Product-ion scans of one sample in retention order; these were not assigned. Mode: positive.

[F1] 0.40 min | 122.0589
Peak m/z	Int. %
94.0569	100
77.0305	61
81.0269	44
55.0128	34
108.0561	32
70.0569	31
81.0478	29
97.0685	26
55.9301	19
82.9723	18
94.0229	17
109.0388	16
82.0460	16
67.9266	15
67.0478	15
55.0479	14
96.0759	14
104.0583	14

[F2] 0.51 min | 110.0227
Peak m/z	Int. %
81.9244	100
54.0224	97
55.9230	58
55.0267	33
68.9908	19
56.9286	19
84.0424	19
71.0168	18
82.0533	16
82.0160	15
72.9299	11
83.0209	10
67.9238	10
66.0361	10
82.9236	9
57.0212	9
67.0395	7
95.9934	7

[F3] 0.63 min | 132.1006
Peak m/z	Int. %
132.0985	100
80.0452	8
107.0522	6
74.0265	6
88.0156	6
59.0704	6
73.0248	6
60.0787	4
58.0618	4
77.0335	3
99.0081	3
104.0528	2
86.0283	2
105.0402	2
119.0286	2
53.0364	2
85.9992	2
105.0742	2

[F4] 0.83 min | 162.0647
Peak m/z	Int. %
120.0506	100
121.0541	6
144.0506	5
60.0758	5
93.0438	4
55.0132	4
85.0229	3
135.0851	3
80.0459	3

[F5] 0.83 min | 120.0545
Peak m/z	Int. %
120.0510	100
103.0500	4
77.0324	3
95.0429	3
93.0379	3
67.0223	2
67.0481	2
94.0590	2
51.0184	1
104.0524	1
107.0564	1
93.0604	1
94.0344	1
81.0413	1
82.0459	1
93.0297	1
91.0524	1
66.0404	1

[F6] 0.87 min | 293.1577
Peak m/z	Int. %
147.0390	100
251.0444	36
70.0604	27
246.0903	26
147.1126	23
122.0640	21
86.0889	16
97.0283	16
195.0529	16
129.1069	15
164.0862	15
231.1116	14
204.0960	13
220.0941	13
113.0614	13
249.0382	12
112.0803	12
185.0839	12

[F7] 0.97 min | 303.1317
Peak m/z	Int. %
195.0776	100
61.0201	22
82.9856	16
112.0664	10
207.0740	10
120.0281	9
206.0681	8
109.0364	8
196.0809	7
215.0219	7
137.0930	6
240.0848	6
200.0792	5
134.0050	5
97.0367	5
167.0490	5
239.0681	5
179.0668	5

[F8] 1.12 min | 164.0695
Peak m/z	Int. %
164.0655	100
146.0556	23
108.0412	13
121.0478	10
136.0720	9
149.0425	8
147.0576	7
80.0445	6
134.0495	5
96.0399	5
162.0453	5
137.0727	4
122.0554	4
95.0311	3
135.0646	3
140.0419	3
53.0336	3
133.0460	3

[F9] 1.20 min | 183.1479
Peak m/z	Int. %
138.1201	100
70.0557	57
155.1449	31
139.1211	26
71.0599	23
128.0791	15
86.0870	14
167.0560	14
127.0747	13
77.0287	13
73.0777	12
159.0694	12
168.0531	11
130.0672	10
139.0755	10
98.0852	9
156.1460	9
97.0523	9

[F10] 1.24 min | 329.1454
Peak m/z	Int. %
313.1201	100
297.0858	69
253.0592	46
284.0946	46
313.0600	43
313.0319	28
275.1070	27
270.1149	10

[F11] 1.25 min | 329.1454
Peak m/z	Int. %
329.1474	100
266.0967	39
230.1196	35
245.0065	25
96.0797	19
181.0867	18
106.0710	17
207.0447	16
241.0791	13
147.0600	13
183.1554	13
126.0533	12
86.0589	10
290.0765	9
159.8993	7
245.0822	7
175.1036	5
290.1084	5

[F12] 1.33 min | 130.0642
Peak m/z	Int. %
77.0333	100
103.0484	93
58.0615	18
128.0469	13
118.0619	9
59.0695	9
117.0507	8
79.0469	7
104.0549	6
55.0502	6
65.0331	5
103.8563	3

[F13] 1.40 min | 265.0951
Peak m/z	Int. %
223.0749	100
142.1081	64
249.0868	52
206.0679	44
207.0745	42
247.0815	42
211.0772	30
167.0472	25
195.0379	24
70.0544	20
166.1089	16
235.0672	16
249.1233	16
250.9569	14
203.0670	13
248.1416	12
213.0698	12
225.0046	12

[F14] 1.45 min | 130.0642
Peak m/z	Int. %
103.0495	100
104.0448	39
77.0326	39
73.0233	33
105.0269	20
60.0761	20
114.0954	18
86.0910	17
64.0247	16
105.0684	16
102.0393	14
100.0718	9
84.0400	5
113.1179	5

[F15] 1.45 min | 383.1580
Peak m/z	Int. %
383.1559	100
225.0524	13
253.0965	12
338.1629	12
230.1144	10
269.0533	10
258.1218	10
65.9987	10
246.0471	9
349.1159	9
368.1155	9
296.1315	8
294.0995	8
286.0934	8
186.9941	7
208.0409	7
252.0578	7
181.0745	7

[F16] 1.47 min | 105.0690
Peak m/z	Int. %
105.0650	100
77.0346	93
79.0474	25
91.0471	15
103.0472	9
66.0300	8
53.0337	6
80.0437	6
51.0188	5
78.0343	4
81.0280	3
92.0381	3

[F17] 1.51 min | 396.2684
Peak m/z	Int. %
379.0532	100
379.1626	93
188.0535	82
355.0976	77
127.0217	70
314.1361	68
301.0355	63
180.0578	62
185.0255	58
266.1552	50
140.0439	48
351.9979	45
150.0328	45
90.0414	41
86.8996	41
225.0277	40
323.0425	40
337.0441	34

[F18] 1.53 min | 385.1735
Peak m/z	Int. %
385.1724	100
369.1656	15
182.0789	14
370.2039	13
117.0862	13
341.2081	9
368.1190	9
166.0743	8
255.0176	7
162.0842	7
304.0698	7
207.0509	7
342.0828	7
340.0508	6
309.1797	6
352.1355	6
237.0622	6
340.1931	6

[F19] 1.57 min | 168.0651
Peak m/z	Int. %
115.0504	100
81.0289	68
111.0441	63
97.0963	62
141.0372	58
99.0489	56
150.0473	50
113.0515	46
107.0790	45
122.0570	44
70.0608	41
125.8285	35
55.0489	34
71.0445	33
126.9401	32
150.0832	31
52.9999	28
128.0165	28

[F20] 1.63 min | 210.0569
Peak m/z	Int. %
120.0427	100
73.0093	90
57.0314	65
210.0549	53
91.0228	31
121.0434	24
70.0628	14
105.0343	12
193.0744	12
129.0310	11
146.0575	11
74.0101	10
147.0600	8
168.0921	8
183.0619	8
137.0031	8
75.0033	7
194.0760	7

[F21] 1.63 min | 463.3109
Peak m/z	Int. %
463.3123	100
165.0618	5
300.2069	4
356.0189	3
447.2718	3
375.7125	2
449.2350	2
448.1451	2
445.2225	2
348.1425	2
375.1238	2
333.2155	2
367.0974	2
349.1368	2
446.1783	1
301.1266	1
384.0899	1
393.1974	1

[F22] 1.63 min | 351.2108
Peak m/z	Int. %
351.2126	100
195.1092	2
207.0433	2
309.1698	2
336.1274	1
294.0994	1
208.1025	1
121.0582	1
334.1667	1
80.9443	1
105.0657	1
287.1615	1
245.0364	1
280.0559	1
214.0448	1
290.1916	1
327.0711	1
169.0883	1

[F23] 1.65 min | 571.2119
Peak m/z	Int. %
571.2108	100
409.1499	77
410.1541	19
410.1734	11
452.1559	9
95.0827	9
411.1548	7
331.0634	7
164.0089	6
407.1690	6
334.0523	6
474.2415	6
190.0859	6
302.1313	6
394.1620	6
554.3295	5
529.1479	5
485.1690	5

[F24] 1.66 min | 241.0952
Peak m/z	Int. %
241.0923	100
223.0777	32
211.0793	28
57.0646	10
128.0642	9
212.0926	8
111.0726	8
109.0995	6
199.0021	6
195.0416	4
186.1158	3
184.9666	3
214.0309	1

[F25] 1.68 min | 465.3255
Peak m/z	Int. %
465.3296	100
371.1689	23
265.1482	23
55.0151	17
374.1407	16
390.1343	15
105.0694	14
208.0927	14
315.0649	14
323.0366	14
393.1202	13
237.1056	11
83.0465	11
105.0304	10
307.1925	10
161.0663	10
84.0494	10
150.1124	10

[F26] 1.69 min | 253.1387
Peak m/z	Int. %
253.1406	100
121.0341	48
228.0524	46
195.1076	44
237.0957	43
121.0258	40
130.0667	38
167.0553	38
192.0636	35
186.0875	34
81.0004	34
147.0674	30
150.9862	27
111.0479	27
155.0874	27
170.0971	27
212.0975	26
162.0555	21

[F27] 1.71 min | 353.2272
Peak m/z	Int. %
353.2263	100
225.0986	26
189.0726	17
62.0591	15
211.1104	10
297.0518	10
325.0479	7
329.0815	7
86.0991	7
312.0085	7
151.0408	7
131.1173	6
207.1004	6
155.1169	6
294.2822	6
312.1496	6
327.0706	6
230.0298	5

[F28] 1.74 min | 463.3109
Peak m/z	Int. %
463.3129	100
420.8105	1
265.0901	1
446.2950	1

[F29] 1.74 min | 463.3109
Peak m/z	Int. %
463.3148	100
375.0181	3
445.2991	3
261.1381	3
344.2135	2
327.1185	2
404.2482	1
264.0622	1
304.1913	1
185.1640	1
295.1060	1
282.1412	1
448.2402	1
310.0696	1
204.9467	1
351.1748	1
236.0953	1
332.1911	1

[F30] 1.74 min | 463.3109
Peak m/z	Int. %
463.3109	100
445.2998	29
351.1831	28
352.1885	13
446.2983	12
91.0505	11
279.1701	10
189.0727	8
323.2012	8
334.1754	8
100.0736	7
353.2177	7
150.1209	7
447.3023	7
207.1157	6
293.1799	6
162.0871	6
333.1776	6

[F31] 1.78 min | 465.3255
Peak m/z	Int. %
465.3274	100
120.0609	13
236.1219	6
337.1982	5
67.0527	5
419.0864	5
391.1199	4
347.2486	3
448.2654	3
143.1070	3
241.1044	3
229.0547	3
327.2012	2
450.3076	2
305.1685	2
382.0996	2
334.1998	2
327.0067	2

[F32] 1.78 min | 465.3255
Peak m/z	Int. %
465.3268	100
86.0938	35
91.0496	33
69.0660	29
102.0528	29
105.0668	28
225.1623	27
374.0873	26
147.0599	22
277.8076	21
107.0818	20
243.1442	20
296.0681	19
163.1086	19
205.1041	19
161.1043	17
248.0977	16
74.0556	16

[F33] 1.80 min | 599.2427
Peak m/z	Int. %
599.2440	100
450.1599	3
187.0739	3
455.0968	2
270.0773	2
595.8770	2
570.1296	2
262.2718	2
597.5574	2
592.3367	1
351.1298	1
303.1436	1
301.1541	1
299.1534	1
596.9152	1
523.1562	1
297.0697	1
435.1312	1

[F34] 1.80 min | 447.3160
Peak m/z	Int. %
447.3183	100
429.1988	4
389.1718	3
199.0452	2
347.1581	2
237.0802	2
353.1466	2
321.1555	2
433.1205	2
167.1120	2
341.0433	2
185.1260	1
430.2071	1
266.0798	1
249.1128	1
249.1344	1
417.0529	1
260.0899	1

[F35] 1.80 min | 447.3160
Peak m/z	Int. %
447.3175	100
136.0575	4
315.1323	3
249.0804	3
323.1171	3
88.0199	3
265.0765	3
80.0516	3
126.0493	3
335.1909	2
436.8176	2
330.1559	2
316.1436	2
431.1528	2
429.2062	2
322.1485	2
171.1256	2
93.0711	2

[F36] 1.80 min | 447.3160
Peak m/z	Int. %
207.1104	100
136.0618	99
137.0429	67
447.3128	47
122.0548	32
109.0612	31
123.0779	26
208.1209	26
289.1822	25
304.2213	24
329.0415	24
219.0788	24
236.0752	23
160.0947	23
249.1608	22
274.0902	22
347.2093	22
83.0474	20

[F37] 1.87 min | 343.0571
Peak m/z	Int. %
343.0564	100
315.0563	15
316.0620	11
167.1026	7
299.0838	7
287.0795	7
328.2410	7
203.1860	6
218.1566	5
80.0516	5
178.1150	5
203.0830	4
198.1249	4
251.1537	4
327.2416	4
235.1672	4
200.0899	4
283.1974	4

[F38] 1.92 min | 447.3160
Peak m/z	Int. %
447.3177	100
231.2087	3
360.1568	2
336.1331	2
191.1161	1
429.2662	1
324.2454	1
430.1980	1
56.0510	1
432.1011	1
300.1739	1
289.1910	1
320.1185	1
445.2601	1
414.2823	1
445.4673	1

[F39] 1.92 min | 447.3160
Peak m/z	Int. %
447.3183	100
335.1893	5
229.1469	3
421.1145	3
303.1444	2
433.0357	2
363.1419	2
221.1255	2
403.2513	2
286.1369	2
383.1200	2
313.0980	1
362.1839	1
206.0741	1
219.0938	1
224.0732	1
328.2863	1
432.3380	1

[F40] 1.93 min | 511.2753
Peak m/z	Int. %
493.2675	100
511.2813	92
494.2722	33
495.2823	22
475.2630	21
476.2453	14
422.2269	9
476.2662	8
404.2189	8
458.2300	6
439.2189	6
154.0521	5
438.2302	5
422.2491	4
220.1322	4
279.1970	4
478.2658	4
393.2132	4

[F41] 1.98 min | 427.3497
Peak m/z	Int. %
131.1068	100
114.0799	36
409.3327	28
72.0715	15
132.1104	15
350.2918	11
367.3155	10
391.3172	10
119.0701	7
410.3295	6
97.0944	5
285.2068	5
216.0191	5
71.0741	5
135.0956	5
115.0844	5
413.2046	4
368.3201	4

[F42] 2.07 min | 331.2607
Peak m/z	Int. %
149.0778	100
93.0211	78
192.1356	76
161.0767	75
163.1024	73
135.0636	70
203.1307	67
95.0403	60
121.0513	58
235.1093	54
133.0476	53
217.1463	51
81.0243	50
253.1577	49
137.0775	47
83.0378	47
249.1350	45
253.1366	42

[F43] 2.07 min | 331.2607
Peak m/z	Int. %
107.0375	100
69.0256	62
161.0851	61
149.0805	59
81.0240	48
121.0507	47
119.0363	46
123.0691	45
151.0823	36
276.0124	35
105.0184	32
221.0917	27
189.1105	26
150.0811	24
109.0499	24
185.0787	23
67.0100	23
217.1308	22

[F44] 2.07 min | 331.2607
Peak m/z	Int. %
81.0232	100
85.0167	77
107.0370	74
119.0339	58
121.0508	51
93.0240	48
109.0528	45
69.0281	40
55.0118	39
82.0252	26
95.0384	25
257.0014	25
148.0228	21
57.0278	20
79.0071	19
67.0092	18
147.0629	18
105.0216	18

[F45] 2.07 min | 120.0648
Peak m/z	Int. %
74.0156	100
56.0082	23
93.0227	19
81.0232	10
102.0067	10
105.0217	8
84.9838	7
91.0059	6
55.0118	6
60.9664	5
75.0218	4
95.0446	4
53.0013	4

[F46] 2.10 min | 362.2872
Peak m/z	Int. %
56.0088	100
316.2307	26
71.0400	15
125.0426	9
317.2366	8
89.0117	8
241.1818	8
208.0597	8
113.0159	7
240.1707	7
102.0092	6
129.9782	4
335.1562	4
285.1707	4
303.0737	3
148.9956	3
239.0060	3
347.2092	3

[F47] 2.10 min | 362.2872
Peak m/z	Int. %
56.0090	100
57.0289	18
102.0094	12
83.9990	7
71.0401	6
81.0236	6
100.0284	6
186.0399	5
74.0155	4
103.0263	4
67.0117	3
95.0367	3

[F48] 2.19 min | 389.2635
Peak m/z	Int. %
114.0400	100
91.0052	69
95.0414	56
72.0360	49
81.0242	40
60.0016	28
121.0573	25
82.0171	25
123.0666	25
109.0546	23
257.0179	23
72.0008	21
234.0129	20
274.0976	19
99.0317	19
99.9945	18
316.1603	17
284.9965	17

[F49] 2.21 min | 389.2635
Peak m/z	Int. %
237.0861	100
354.0223	50
376.2038	42
105.0190	40
86.0164	40
217.1429	33
151.0462	33
340.0617	32
89.0164	30
332.1999	28
373.2356	28
351.0798	28
121.0537	23
373.0820	15
131.0686	14
202.0478	8

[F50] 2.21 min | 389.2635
Peak m/z	Int. %
261.1708	100
90.0096	78
124.0671	66
351.1067	65
253.9289	61
374.2119	60
317.0787	56
371.1989	55
326.0642	54
356.1033	41
374.1049	39
237.9969	37
355.2535	26
143.9924	25
165.9976	25
71.9989	25
376.2011	23
332.8495	22

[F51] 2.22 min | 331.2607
Peak m/z	Int. %
95.0361	100
149.0774	80
313.2053	63
315.0117	57
181.0750	52
185.9957	52
164.0206	51
164.0959	49
121.0500	48
123.0290	47
249.1301	38
242.1355	36
235.1051	36
217.1371	35
107.0391	35
193.0713	34
275.1063	34
111.0667	31

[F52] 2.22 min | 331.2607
Peak m/z	Int. %
81.0240	100
83.0408	75
107.0370	71
93.0218	68
69.0262	54
121.0494	39
79.0092	38
55.0132	37
161.0789	28
189.1006	27
58.0250	27
146.0514	23
120.0358	19
131.0332	19
105.0194	19
91.0049	18
133.0464	17
279.9917	17

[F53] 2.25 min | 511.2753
Peak m/z	Int. %
183.0774	100
100.0370	97
109.0989	96
165.0643	92
93.0689	86
82.0287	84
89.0621	68
295.1749	67
81.0701	62
105.0670	60
159.1208	56
55.0166	54
55.0543	54
145.0609	53
139.0863	52
370.1334	51
279.1722	50
165.1014	48

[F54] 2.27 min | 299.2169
Peak m/z	Int. %
299.2181	100
69.0704	9
224.0422	5
183.1561	4
217.1678	3
147.0622	2
258.0995	2
199.0359	2
224.1173	1
210.1281	1

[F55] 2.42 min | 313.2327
Peak m/z	Int. %
313.2334	100
162.1087	6
167.1036	3
70.0663	3
221.1548	2

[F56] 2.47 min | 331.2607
Peak m/z	Int. %
149.0798	100
107.0344	87
81.0245	80
163.0935	79
135.0641	69
121.0523	65
95.0383	54
109.0504	51
161.0810	50
105.0246	49
185.0746	37
147.0684	36
217.1443	36
55.0137	36
93.0215	31
127.0265	30
182.1331	27
119.0368	26

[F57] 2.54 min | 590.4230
Peak m/z	Int. %
221.1482	100
177.1155	85
573.4031	84
89.0634	72
247.2080	59
85.1058	44
574.4111	39
57.0737	38
529.3744	32
485.3562	30
133.0898	28
131.0745	26
211.1340	25
161.0954	24
235.1320	22
300.2346	22
447.2747	21
242.2857	19

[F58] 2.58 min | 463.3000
Peak m/z	Int. %
114.0427	100
132.0541	40
446.3165	35
346.2274	35
99.1013	34
81.0633	28
270.1869	23
283.1577	21
271.1557	20
447.3174	20
256.1807	19
120.0338	18
171.1079	18
127.0671	18
333.2626	17
315.2586	16
351.2730	15
333.2823	15

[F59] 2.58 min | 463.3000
Peak m/z	Int. %
463.2935	100
114.0455	19
86.0485	18
333.2665	7
135.1094	7
446.3153	7
227.1602	7
98.0916	6
193.1767	5
163.1005	5
287.2498	5
151.1334	4
320.0654	4
191.1352	4
123.1032	4
213.1574	4
95.0748	4
124.1068	4

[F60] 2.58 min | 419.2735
Peak m/z	Int. %
142.0469	100
57.0608	91
83.0020	72
229.0460	59
69.0598	55
149.1243	55
93.0578	47
335.1587	46
184.0681	42
251.0381	31
171.0580	31
148.0201	31
210.0792	28
199.0788	27
98.0234	25
89.0461	22
155.0527	20
151.1018	20

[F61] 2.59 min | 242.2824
Peak m/z	Int. %
57.0621	100
71.0755	64
85.0912	37
99.1057	34
202.0359	17
89.0527	15
227.1648	14
161.1173	9
133.0484	6

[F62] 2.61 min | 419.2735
Peak m/z	Int. %
133.0743	100
239.1397	72
71.0765	49
240.1372	42
57.0614	38
73.0530	37
289.2453	34
284.1463	33
275.2244	28
375.1370	27
87.0354	27
205.1908	27
377.2534	23
228.0947	23
195.1037	22
134.0798	19
89.0470	14
378.1877	14

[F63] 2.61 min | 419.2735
Peak m/z	Int. %
71.0773	100
89.0510	79
57.0617	64
85.0901	47
376.2475	37
133.0749	31
177.1018	26
97.0914	26
244.1547	21
107.0571	20
134.0771	19
375.2882	18
113.1213	17
72.0810	13
93.0591	13
207.1264	12
293.1154	12
111.1105	12

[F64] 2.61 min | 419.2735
Peak m/z	Int. %
71.0759	100
57.0601	94
89.0485	70
228.0866	49
175.1307	32
109.0540	32
151.0588	26
85.0938	25
155.0626	25
60.0355	24
134.0992	23
58.0670	23
109.0934	22
154.0719	21
87.0338	21
59.0433	21
88.0385	20
81.0606	19

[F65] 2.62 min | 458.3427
Peak m/z	Int. %
315.1658	100
441.3104	79
442.3104	77
89.0530	23
177.1018	20
443.2424	18
443.3107	15
150.0463	14
165.0752	14
326.7074	14
443.3848	12
317.2139	12
119.0738	12
427.8047	12
227.1113	11
133.0790	9
109.0903	9
305.2516	9

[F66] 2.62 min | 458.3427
Peak m/z	Int. %
89.0490	100
71.0779	90
91.0435	67
147.0695	54
159.0681	53
93.0630	50
187.1077	47
118.0669	47
197.1044	44
306.0673	43
137.0880	42
149.0846	42
55.0441	40
266.1170	39
160.1012	34
135.0714	33
183.1504	33
162.0592	32

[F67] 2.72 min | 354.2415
Peak m/z	Int. %
354.2447	100
290.2451	3
342.0223	1
109.0458	1
291.2482	1

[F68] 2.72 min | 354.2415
Peak m/z	Int. %
354.2430	100
290.2447	13
234.1780	6
291.2444	6
122.0586	6
109.0500	4
192.1349	3
74.0484	3
164.1044	2
340.2176	2
73.0473	2
206.1467	2
150.0863	2
83.0504	2
293.2679	1
262.2048	1
129.0674	1
207.1680	1

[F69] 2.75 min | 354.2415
Peak m/z	Int. %
354.2426	100
290.2531	1
267.0005	1

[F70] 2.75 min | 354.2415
Peak m/z	Int. %
354.2436	100
266.9973	25
290.2417	22
122.0550	17
109.0529	15
291.2400	14
328.2178	9
67.0323	7
192.1351	6
291.2649	6
133.0822	6
234.1824	4
177.1746	3
270.1464	3
339.2146	3
334.9793	2
120.0933	2
178.1183	1

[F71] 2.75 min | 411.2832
Peak m/z	Int. %
411.2862	100
81.0687	8
152.0778	5
247.1734	4
395.3947	3
272.0207	3
277.1066	2

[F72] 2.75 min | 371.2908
Peak m/z	Int. %
371.2909	100
98.1016	9
85.1007	9
355.0654	7
179.0939	6
283.2603	6
193.1225	6
121.1028	6
281.1858	5
327.2477	5
95.0828	5
227.1768	4
207.1316	4
258.2213	4
203.1697	4
356.2987	3
356.0695	2
239.0974	2

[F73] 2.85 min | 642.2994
Peak m/z	Int. %
642.2996	100
312.0495	49
211.2490	11
271.1096	10
313.0537	9
161.1234	7
359.7641	6
107.0826	6
268.0544	6
250.0455	5
505.2547	5
268.0688	4
242.2834	4
294.0362	4
389.2928	4
222.9957	4
266.2003	3
627.3699	3

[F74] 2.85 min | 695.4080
Peak m/z	Int. %
695.4060	100
555.7360	22
157.1240	19
232.0610	10
533.2390	9
276.1953	8
291.2231	6
381.0749	6
333.1026	6
418.2334	5
623.0288	5
505.1286	4
557.3722	4
681.0322	3
678.4203	3
667.3931	2

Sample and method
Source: Antarctic bacteria
MS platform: Agilent QTOF
Preparation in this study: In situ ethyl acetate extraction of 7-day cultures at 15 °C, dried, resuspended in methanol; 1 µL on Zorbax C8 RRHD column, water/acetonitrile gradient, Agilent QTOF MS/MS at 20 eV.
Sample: medium: IMA; treatment: untreated control
Study: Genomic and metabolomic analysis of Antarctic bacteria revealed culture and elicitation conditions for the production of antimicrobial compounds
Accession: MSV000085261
